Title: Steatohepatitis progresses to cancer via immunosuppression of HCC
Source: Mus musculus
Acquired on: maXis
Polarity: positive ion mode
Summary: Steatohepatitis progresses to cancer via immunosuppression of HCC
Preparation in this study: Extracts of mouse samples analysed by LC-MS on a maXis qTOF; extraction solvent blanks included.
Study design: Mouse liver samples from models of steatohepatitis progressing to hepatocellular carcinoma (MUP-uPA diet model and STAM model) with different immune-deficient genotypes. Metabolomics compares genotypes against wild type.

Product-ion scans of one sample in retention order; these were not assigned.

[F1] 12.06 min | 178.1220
91.0504/0.10; 119.0345/0.10; 119.0487/0.17; 121.9660/0.06; 137.0853/0.09; 150.0876/0.07; 155.9331/0.06; 171.0990/0.07; 178.1199/1.00

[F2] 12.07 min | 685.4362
184.0728/0.69; 185.0773/0.04; 286.8579/0.02; 665.5509/0.03; 666.4608/0.03; 669.5284/0.03; 682.5356/0.04; 683.4852/0.25; 683.5295/0.11; 685.4355/1.00

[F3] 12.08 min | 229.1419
111.0812/0.05; 115.9658/0.09; 119.9765/0.05; 146.9525/0.06; 187.0661/0.04; 189.1092/0.07; 200.1191/0.10; 205.9621/0.10; 211.1287/0.14; 229.1384/1.00

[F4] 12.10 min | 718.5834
184.0722/1.00; 264.2704/0.10; 282.2801/0.16; 300.2857/0.14; 538.5211/0.51; 539.5210/0.26; 556.5306/0.70; 557.5346/0.27; 715.5153/0.08; 715.5624/0.08

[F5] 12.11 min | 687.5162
125.0002/0.03; 175.1218/0.04; 184.0733/0.76; 185.0756/0.08; 197.1121/0.04; 377.2298/0.03; 684.4932/0.10; 685.4350/0.89; 685.5098/0.57; 687.5126/1.00

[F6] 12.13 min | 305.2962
91.0515/0.05; 109.0725/0.18; 135.0919/0.08; 162.1373/0.04; 212.2362/0.14; 238.8776/0.04; 276.2519/0.04; 283.8721/0.04; 290.2776/0.07; 305.2971/1.00

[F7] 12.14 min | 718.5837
184.0739/0.73; 282.2804/0.13; 300.2906/0.15; 318.3019/0.10; 538.5220/0.29; 539.5217/0.12; 556.5312/1.00; 557.5345/0.35; 558.5403/0.07; 577.5211/0.07

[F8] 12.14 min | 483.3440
95.0864/0.02; 189.0165/0.02; 201.0581/0.02; 217.0507/0.05; 259.2463/0.02; 437.3277/0.04; 468.3227/0.14; 469.3329/0.02; 481.2360/0.02; 483.3441/1.00

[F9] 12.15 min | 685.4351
124.9998/0.09; 184.0729/0.65; 205.1636/0.05; 235.1695/0.04; 355.0741/0.04; 371.1038/0.05; 682.4916/0.04; 682.5400/0.06; 683.4898/0.19; 685.4380/1.00

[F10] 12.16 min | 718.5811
184.0729/0.72; 264.2714/0.12; 282.2789/0.19; 300.2899/0.22; 538.5214/0.46; 539.5260/0.17; 556.5298/1.00; 557.5312/0.32; 558.5350/0.12; 718.5809/0.09

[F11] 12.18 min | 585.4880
95.0844/0.07; 123.1153/0.08; 143.0841/0.08; 149.0924/0.08; 279.2300/0.08; 289.2188/0.07; 582.4242/0.16; 583.4299/0.27; 583.4633/0.15; 585.4890/1.00

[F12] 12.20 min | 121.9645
80.9383/0.02; 100.9491/0.02; 121.9646/1.00

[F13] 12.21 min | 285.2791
89.0589/0.08; 95.0861/0.03; 139.1176/0.05; 156.0765/0.04; 237.2171/0.04; 257.2485/0.73; 258.2496/0.08; 259.2523/0.03; 275.2601/0.25; 285.2793/1.00

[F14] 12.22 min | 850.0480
269.1019/0.03; 535.1683/0.04; 543.9613/0.03; 655.9644/0.04; 675.9885/0.09; 808.0019/1.00; 809.0001/0.23; 810.0152/0.07; 846.6525/0.04; 850.0486/0.23

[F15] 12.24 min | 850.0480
175.9887/0.05; 184.0710/0.15; 359.9484/0.05; 543.9485/0.04; 563.9665/0.05; 675.9818/0.09; 808.0005/1.00; 808.9996/0.17; 846.6021/0.06; 850.0445/0.35

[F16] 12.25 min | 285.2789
85.0974/0.03; 89.0560/0.07; 97.0988/0.03; 117.0887/0.03; 125.1341/0.03; 257.2474/0.65; 258.2527/0.16; 275.2583/0.23; 276.2639/0.05; 285.2795/1.00

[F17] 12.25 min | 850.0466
184.0731/0.16; 236.9674/0.04; 245.9339/0.04; 471.9579/0.03; 563.9669/0.06; 655.9636/0.06; 675.9792/0.10; 808.0009/1.00; 809.0027/0.16; 850.0493/0.20

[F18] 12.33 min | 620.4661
97.0999/0.31; 257.2094/0.96; 258.2195/0.30; 265.2651/0.57; 271.2253/0.61; 311.2937/1.00; 350.2513/0.41; 364.2659/0.32; 479.4384/0.51; 620.4727/0.66

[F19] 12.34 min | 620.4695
95.0836/0.32; 135.1151/0.34; 257.2096/0.91; 271.2264/0.71; 279.2781/0.32; 311.2945/0.77; 350.2467/0.34; 364.2606/0.51; 479.4436/1.00; 620.4749/0.47

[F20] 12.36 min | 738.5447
135.1212/0.05; 184.0729/0.15; 264.2680/0.03; 282.2777/0.04; 311.2658/0.05; 597.4895/0.34; 598.4924/0.10; 735.5000/0.06; 736.5829/0.07; 738.5485/1.00

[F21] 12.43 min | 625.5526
115.0849/0.44; 344.2324/0.14; 365.3197/0.26; 366.3075/0.14; 383.3286/0.20; 607.4834/0.10; 607.5350/0.10; 622.0286/0.11; 623.4694/0.73; 625.5553/1.00

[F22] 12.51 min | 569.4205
164.9144/0.04; 180.0757/0.03; 191.1051/0.08; 290.1866/0.06; 312.2470/0.04; 511.3806/0.02; 566.5132/0.02; 567.4058/0.09; 567.4899/0.02; 569.4152/1.00

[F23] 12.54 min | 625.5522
115.0845/0.23; 116.0697/0.07; 347.3083/0.06; 365.3119/0.15; 366.2970/0.08; 383.3249/0.17; 384.3296/0.06; 609.4879/0.06; 623.4659/0.37; 625.5533/1.00

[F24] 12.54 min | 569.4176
189.1242/0.02; 191.1061/0.10; 233.1150/0.04; 262.1436/0.02; 263.2521/0.02; 290.1853/0.05; 291.1919/0.03; 312.2552/0.03; 567.4037/0.09; 569.4185/1.00

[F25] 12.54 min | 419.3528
125.0588/0.14; 153.0092/0.06; 153.0541/1.00; 154.0577/0.19; 155.0578/0.08; 195.0970/0.07; 209.1257/0.06; 258.1764/0.05; 417.3309/0.04; 419.3528/0.89

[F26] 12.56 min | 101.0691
82.9376/0.03; 101.0690/1.00

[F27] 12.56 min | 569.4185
164.9157/0.02; 189.1250/0.03; 191.1042/0.08; 191.1343/0.02; 201.0813/0.02; 219.1000/0.03; 239.2348/0.02; 290.1874/0.05; 567.3984/0.03; 569.4162/1.00

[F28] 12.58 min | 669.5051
194.1250/0.05; 195.1331/0.03; 216.8963/0.03; 281.9400/0.02; 311.2900/0.03; 362.2450/0.05; 666.3892/0.05; 667.4393/0.04; 667.4879/0.13; 669.5072/1.00

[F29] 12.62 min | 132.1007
86.0947/0.22; 97.0082/0.03; 111.0197/0.03; 112.9909/0.02; 121.9645/1.00; 123.0113/0.02; 123.9632/0.08; 132.1006/0.22

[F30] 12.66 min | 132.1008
86.0933/0.24; 121.9635/1.00; 123.9332/0.02; 123.9612/0.12; 132.0992/0.50

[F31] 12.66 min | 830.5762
99.0789/0.04; 117.0896/0.07; 184.0730/1.00; 185.0725/0.08; 215.1455/0.04; 302.2039/0.05; 389.2737/0.06; 447.2900/0.04; 795.5310/0.05; 830.5684/0.40

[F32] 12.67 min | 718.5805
184.0718/0.86; 264.2658/0.16; 272.2584/0.24; 284.2972/0.23; 538.5212/0.69; 539.5244/0.30; 556.5302/1.00; 557.5342/0.24; 715.5283/0.22; 718.5728/0.21

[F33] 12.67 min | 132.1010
86.0942/0.30; 120.0130/0.03; 120.0289/0.05; 121.9650/1.00; 122.9697/0.02; 123.9605/0.09; 124.0145/0.02; 132.1021/0.29

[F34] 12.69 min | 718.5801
184.0736/1.00; 254.2854/0.14; 266.2852/0.28; 272.2631/0.14; 284.2951/0.22; 538.5168/0.88; 539.5202/0.32; 556.5306/0.98; 557.5327/0.64; 716.5483/0.18

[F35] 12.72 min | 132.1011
86.0932/0.24; 86.9071/0.05; 121.9377/0.04; 121.9645/1.00; 122.9697/0.02; 123.9646/0.17; 132.1022/0.13

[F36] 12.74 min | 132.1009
86.0945/0.19; 109.0212/0.02; 115.9651/0.02; 120.0227/0.03; 121.9648/1.00; 122.9608/0.03; 123.9614/0.21; 132.1007/0.21

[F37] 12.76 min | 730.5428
124.9977/0.03; 184.0733/1.00; 185.0773/0.05; 264.2671/0.05; 668.4825/0.02; 726.5667/0.02; 727.5030/0.04; 727.5546/0.08; 728.4688/0.04; 730.5388/0.42

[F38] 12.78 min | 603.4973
307.2616/0.11; 389.3401/0.14; 417.3707/0.16; 489.3892/0.14; 585.4879/0.25; 586.4919/0.12; 587.4968/0.13; 600.4650/0.26; 601.4802/1.00; 603.5026/0.64

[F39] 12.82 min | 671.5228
207.1424/0.07; 263.1578/0.04; 345.2481/0.08; 346.2531/0.05; 347.2548/0.08; 364.2520/0.05; 668.4920/0.08; 669.5081/0.77; 669.9670/0.04; 671.5204/1.00

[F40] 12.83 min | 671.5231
207.1322/0.02; 263.1616/0.04; 307.2623/0.02; 347.2644/0.02; 362.2468/0.02; 364.2608/0.02; 668.4953/0.05; 669.3852/0.02; 669.5048/0.44; 671.5234/1.00

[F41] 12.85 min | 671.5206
263.1612/0.05; 303.2328/0.03; 345.2318/0.03; 347.2572/0.05; 364.2617/0.03; 369.1874/0.03; 668.4901/0.08; 669.5046/0.58; 670.0109/0.03; 671.5206/1.00

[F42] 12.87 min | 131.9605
86.0944/0.24; 106.0130/0.04; 111.0150/0.04; 117.9631/0.02; 121.9649/1.00; 122.9695/0.03; 123.9621/0.12; 131.9585/0.07

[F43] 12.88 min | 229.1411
118.9660/0.09; 147.9479/0.07; 148.0874/0.07; 149.0881/0.08; 165.0072/0.07; 190.0999/0.07; 211.1231/0.11; 213.1171/0.14; 216.0189/0.06; 229.1409/1.00

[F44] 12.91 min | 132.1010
86.0936/0.13; 87.0977/0.04; 88.0013/0.04; 89.0014/0.03; 121.9643/1.00; 122.9759/0.02; 123.9613/0.16; 132.1010/0.33

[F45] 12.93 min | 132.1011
86.0956/0.05; 87.0991/0.06; 103.9515/0.03; 112.0164/0.04; 114.0460/0.02; 121.9643/1.00; 122.9540/0.04; 123.9596/0.13; 132.0998/0.15

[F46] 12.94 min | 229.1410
137.1643/0.07; 181.9756/0.07; 186.9809/0.15; 188.9768/0.06; 189.1134/0.06; 189.1735/0.03; 229.1398/1.00

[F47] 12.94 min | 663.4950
307.2690/0.04; 523.4752/0.13; 524.4720/0.05; 576.4582/0.06; 577.4846/0.04; 594.5077/0.04; 660.5326/0.03; 661.5027/0.06; 661.5324/0.06; 663.4931/1.00

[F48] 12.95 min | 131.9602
80.9351/0.05; 86.0941/0.21; 121.9638/1.00; 123.9651/0.07; 131.9584/0.24

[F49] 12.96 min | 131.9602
86.0933/0.09; 103.9536/0.04; 121.9645/1.00; 124.0398/0.03; 131.9591/0.25

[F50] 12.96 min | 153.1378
110.0706/0.06; 153.1372/1.00

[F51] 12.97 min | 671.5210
163.1083/0.03; 194.1123/0.02; 263.1610/0.04; 347.1747/0.02; 364.2543/0.02; 668.4919/0.04; 669.3996/0.03; 669.4379/0.03; 669.5115/0.38; 671.5225/1.00

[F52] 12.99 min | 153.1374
94.0254/0.08; 121.0231/0.08; 153.1381/1.00

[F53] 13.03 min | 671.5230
175.1108/0.02; 184.0733/0.03; 263.1629/0.03; 347.2562/0.02; 650.4779/0.02; 653.5051/0.02; 668.4893/0.04; 668.5450/0.02; 669.5107/0.26; 671.5237/1.00

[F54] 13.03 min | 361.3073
203.0180/0.09; 232.7603/0.07; 269.1968/0.08; 277.1494/0.06; 280.0808/0.16; 313.2692/0.12; 325.2501/0.11; 341.2889/0.07; 345.2842/0.07; 361.3033/1.00

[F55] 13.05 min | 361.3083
123.0286/0.06; 308.0951/0.06; 326.2908/0.04; 350.7422/0.05; 359.2495/0.05; 361.3109/1.00

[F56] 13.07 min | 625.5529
115.0855/0.57; 116.0903/0.11; 251.2342/0.13; 357.3145/0.12; 366.3015/0.12; 383.3280/0.20; 607.5368/0.11; 622.6063/0.08; 623.4655/0.18; 625.5536/1.00

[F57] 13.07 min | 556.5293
252.2703/0.22; 270.2779/0.29; 282.2833/0.10; 284.2938/0.11; 520.4974/0.23; 521.5173/0.12; 538.5178/0.59; 539.5190/0.10; 553.4299/0.15; 556.5339/1.00

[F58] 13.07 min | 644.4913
237.2213/0.43; 254.9606/0.35; 294.2386/0.42; 312.2539/0.41; 344.2259/0.78; 623.5131/0.39; 641.4824/0.87; 641.5305/1.00; 642.4853/0.63; 642.5427/0.45

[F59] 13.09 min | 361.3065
173.0274/0.08; 183.0359/0.12; 250.1102/0.07; 269.1021/0.13; 328.2172/0.15; 359.3383/0.12; 359.3992/0.05; 361.3089/1.00

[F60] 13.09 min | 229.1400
145.9520/0.06; 149.0729/0.05; 163.9671/0.08; 189.1167/0.09; 190.0896/0.07; 200.2431/0.11; 229.1384/1.00

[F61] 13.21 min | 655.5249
145.0583/0.15; 308.2595/0.87; 326.2662/0.22; 330.2643/0.17; 395.2904/0.15; 413.3047/0.33; 637.5150/0.41; 652.4974/0.20; 653.5127/0.41; 655.5269/1.00

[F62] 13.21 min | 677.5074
348.2524/0.03; 435.2841/0.06; 436.2923/0.03; 544.4767/0.02; 590.4761/0.05; 659.5038/0.03; 673.5432/0.03; 674.5351/0.10; 675.5248/0.09; 677.5088/1.00

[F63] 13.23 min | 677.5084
288.0279/0.02; 435.2836/0.07; 436.2820/0.03; 590.4705/0.05; 615.5298/0.03; 659.5123/0.03; 673.5335/0.02; 674.5442/0.17; 675.5457/0.13; 677.5103/1.00

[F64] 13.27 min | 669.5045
123.0903/0.09; 261.2346/0.09; 308.2583/0.09; 310.2801/0.10; 367.2850/0.09; 528.4941/0.09; 666.4631/0.14; 667.4742/0.20; 667.5427/0.16; 669.5045/1.00

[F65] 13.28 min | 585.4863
137.0947/0.04; 173.1348/0.05; 245.2280/0.04; 293.2505/0.04; 373.3076/0.07; 568.5074/0.07; 570.4921/0.04; 571.5130/0.06; 583.4807/0.07; 585.4896/1.00

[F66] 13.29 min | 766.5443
164.0114/0.30; 184.0702/0.38; 203.1771/0.40; 330.2846/0.21; 339.2863/0.38; 625.5195/0.77; 626.5162/1.00; 627.5242/0.28; 727.4670/0.28; 766.5363/0.91

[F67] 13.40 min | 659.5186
308.2621/0.20; 313.2745/0.12; 326.2650/0.25; 358.2397/1.00; 359.2457/0.18; 398.2818/0.22; 640.4279/0.12; 656.5013/0.12; 657.5142/0.88; 659.5268/0.81

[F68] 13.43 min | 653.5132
321.2392/0.03; 343.2299/0.03; 346.2470/0.18; 348.2661/0.03; 419.3921/0.03; 635.5710/0.03; 650.4813/0.07; 651.4301/0.04; 651.4950/0.49; 653.5135/1.00

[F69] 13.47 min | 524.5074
238.2545/0.12; 250.2511/0.90; 251.2547/0.18; 264.2684/0.29; 265.2707/0.07; 268.2605/0.12; 506.4937/1.00; 507.4914/0.24; 522.5964/0.07; 524.5087/0.05

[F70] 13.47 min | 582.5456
264.2694/0.26; 265.2631/0.09; 282.2746/0.22; 283.2881/0.08; 300.2890/0.21; 301.2923/0.08; 318.3076/0.11; 564.5342/0.35; 565.5332/0.16; 582.5481/1.00

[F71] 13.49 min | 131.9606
86.0936/0.08; 97.0061/0.04; 109.0144/0.05; 121.9646/1.00; 123.9620/0.14; 131.9584/0.14

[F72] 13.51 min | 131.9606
86.0144/0.03; 86.0981/0.15; 88.0036/0.09; 97.0082/0.07; 106.0127/0.08; 121.9651/1.00; 131.9583/0.10

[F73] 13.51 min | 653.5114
247.1698/0.02; 290.1841/0.02; 345.2330/0.02; 346.2467/0.11; 347.2541/0.02; 573.5210/0.02; 650.4800/0.07; 651.3708/0.03; 651.4951/0.69; 653.5135/1.00

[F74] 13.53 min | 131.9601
86.0750/0.04; 86.0955/0.18; 121.9245/0.05; 121.9650/1.00; 123.9612/0.07; 131.9603/0.15

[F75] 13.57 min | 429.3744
149.1327/0.03; 163.1106/0.10; 165.0905/0.55; 166.1021/0.04; 177.0869/0.05; 191.1087/0.09; 219.1394/0.04; 411.3634/0.05; 427.2963/0.20; 429.3745/1.00

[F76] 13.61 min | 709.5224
184.0771/0.07; 243.0888/0.08; 705.5593/0.06; 706.5074/0.04; 706.5586/0.05; 706.6122/0.04; 707.4556/0.06; 707.5154/0.05; 707.5832/0.05; 709.5219/1.00

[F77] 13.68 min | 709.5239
347.2938/0.04; 625.4896/0.04; 654.5206/0.05; 671.4039/0.04; 674.3961/0.05; 705.5756/0.05; 706.5008/0.04; 706.5707/0.07; 707.4608/0.06; 709.5225/1.00

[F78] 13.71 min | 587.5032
163.1495/0.04; 263.2436/0.03; 287.2378/0.02; 307.2721/0.02; 386.3506/0.02; 523.4573/0.02; 569.4899/0.06; 584.4346/0.03; 585.4802/0.12; 587.5049/1.00

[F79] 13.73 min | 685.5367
101.0704/0.10; 145.0544/0.04; 282.2777/0.08; 299.2586/0.04; 379.2552/0.03; 664.6261/0.04; 669.5737/0.03; 682.6390/0.13; 683.5259/0.34; 685.5351/1.00

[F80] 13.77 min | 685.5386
101.0690/0.15; 299.2615/0.04; 664.6385/0.03; 682.5035/0.04; 682.5507/0.05; 682.6233/0.06; 683.4347/0.03; 683.5213/0.20; 683.6481/0.04; 685.5346/1.00

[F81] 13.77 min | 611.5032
159.1184/0.07; 263.1639/0.23; 370.2342/0.30; 423.3426/0.06; 527.4932/0.07; 574.5245/0.06; 608.4199/0.77; 609.4212/0.32; 609.4842/0.52; 611.5017/1.00

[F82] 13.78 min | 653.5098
247.1674/0.03; 276.1661/0.02; 307.2575/0.02; 344.2338/0.04; 345.2378/0.03; 346.2467/0.07; 609.4310/0.05; 651.4327/0.04; 651.4960/0.36; 653.5112/1.00

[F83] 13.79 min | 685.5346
101.0614/0.04; 101.0731/0.07; 165.1614/0.03; 445.3692/0.06; 653.4830/0.03; 682.5304/0.04; 682.6425/0.06; 683.4155/0.03; 683.5206/0.21; 685.5360/1.00

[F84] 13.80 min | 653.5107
275.1660/0.03; 308.2685/0.02; 344.2330/0.03; 346.2494/0.12; 347.2469/0.03; 348.2689/0.03; 608.4144/0.03; 609.4186/0.04; 651.4932/0.25; 653.5107/1.00

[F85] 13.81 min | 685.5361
101.0684/0.16; 263.1615/0.03; 282.2773/0.04; 377.2149/0.03; 458.4836/0.03; 682.6264/0.05; 683.3849/0.03; 683.4446/0.03; 683.5242/0.13; 685.5361/1.00

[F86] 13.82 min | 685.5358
101.0680/0.14; 119.0905/0.03; 282.2825/0.03; 300.2898/0.05; 475.3933/0.03; 631.4641/0.04; 682.4125/0.03; 682.5406/0.04; 683.5301/0.24; 685.5377/1.00

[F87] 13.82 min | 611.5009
135.1134/0.05; 282.1424/0.05; 336.0728/0.05; 370.2365/0.15; 471.4024/0.10; 608.4175/0.56; 608.5424/0.09; 609.4229/0.28; 609.4943/0.21; 611.5056/1.00

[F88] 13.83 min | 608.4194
195.1711/0.05; 245.1057/0.05; 317.0545/0.06; 335.0688/0.24; 371.2312/0.06; 564.2763/0.26; 565.2711/0.11; 605.4560/0.06; 605.5089/0.06; 608.4232/1.00

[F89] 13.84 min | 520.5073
107.0840/0.03; 252.2650/0.13; 253.2778/0.08; 257.2576/0.03; 264.2681/1.00; 265.2742/0.11; 266.2710/0.06; 282.2773/0.18; 502.4971/0.04; 520.5104/0.52

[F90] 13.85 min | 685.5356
101.0676/0.05; 263.1619/0.04; 549.4924/0.03; 586.4702/0.03; 666.6490/0.03; 682.5731/0.03; 682.6320/0.05; 683.4264/0.05; 683.5256/0.13; 685.5374/1.00

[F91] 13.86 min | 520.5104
252.2651/0.07; 256.2654/0.03; 264.2700/1.00; 265.2685/0.16; 266.2791/0.04; 282.2804/0.14; 283.2759/0.04; 502.4970/0.05; 503.5021/0.04; 520.5099/0.59

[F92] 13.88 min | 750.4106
164.0067/0.04; 175.1111/0.05; 693.3500/0.11; 709.3819/1.00; 710.3849/0.45; 711.3813/0.40; 712.3840/0.14; 746.5116/0.09; 747.5148/0.17; 748.5304/0.05

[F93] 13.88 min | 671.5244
138.1259/0.04; 223.1320/0.05; 361.2296/0.04; 648.4343/0.03; 651.5105/0.04; 668.5791/0.04; 669.3688/0.05; 669.4214/0.11; 669.5078/0.74; 671.5262/1.00

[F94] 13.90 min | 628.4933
90.9736/0.07; 560.4994/1.00; 561.5085/0.33; 562.5020/0.11; 625.3882/0.11; 625.5080/0.11; 625.5464/0.23; 626.4081/0.08; 626.5614/0.17; 628.4871/0.22

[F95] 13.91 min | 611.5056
109.0978/0.02; 221.2181/0.02; 263.1663/0.04; 497.4042/0.02; 500.4189/0.02; 536.2791/0.02; 555.3841/0.02; 608.3967/0.02; 609.4854/0.10; 611.5049/1.00

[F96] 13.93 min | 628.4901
115.0850/0.07; 267.1400/0.06; 365.3148/0.09; 383.3325/0.06; 560.5024/1.00; 561.5073/0.39; 562.5192/0.06; 625.4910/0.07; 625.5523/0.24; 626.5479/0.09

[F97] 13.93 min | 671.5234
165.9546/0.04; 249.0437/0.06; 361.2346/0.04; 582.4263/0.04; 606.4479/0.04; 648.4442/0.05; 668.5170/0.04; 669.4193/0.10; 669.5077/0.61; 671.5225/1.00

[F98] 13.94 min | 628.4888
115.0836/0.07; 366.2991/0.07; 560.5010/1.00; 561.5009/0.33; 562.5058/0.08; 625.3907/0.13; 625.4799/0.09; 625.5549/0.24; 626.3581/0.06; 626.5592/0.16

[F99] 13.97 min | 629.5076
320.2346/0.07; 324.2085/0.08; 418.3760/0.07; 560.5031/0.61; 561.5031/0.14; 626.3879/0.08; 626.4188/0.07; 626.5475/0.12; 627.4962/1.00; 629.5070/0.59

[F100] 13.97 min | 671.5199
361.2359/0.04; 632.4786/0.11; 635.5070/0.04; 667.2024/0.04; 668.4908/0.07; 668.5704/0.04; 668.6439/0.05; 669.4238/0.10; 669.5062/0.45; 671.5226/1.00
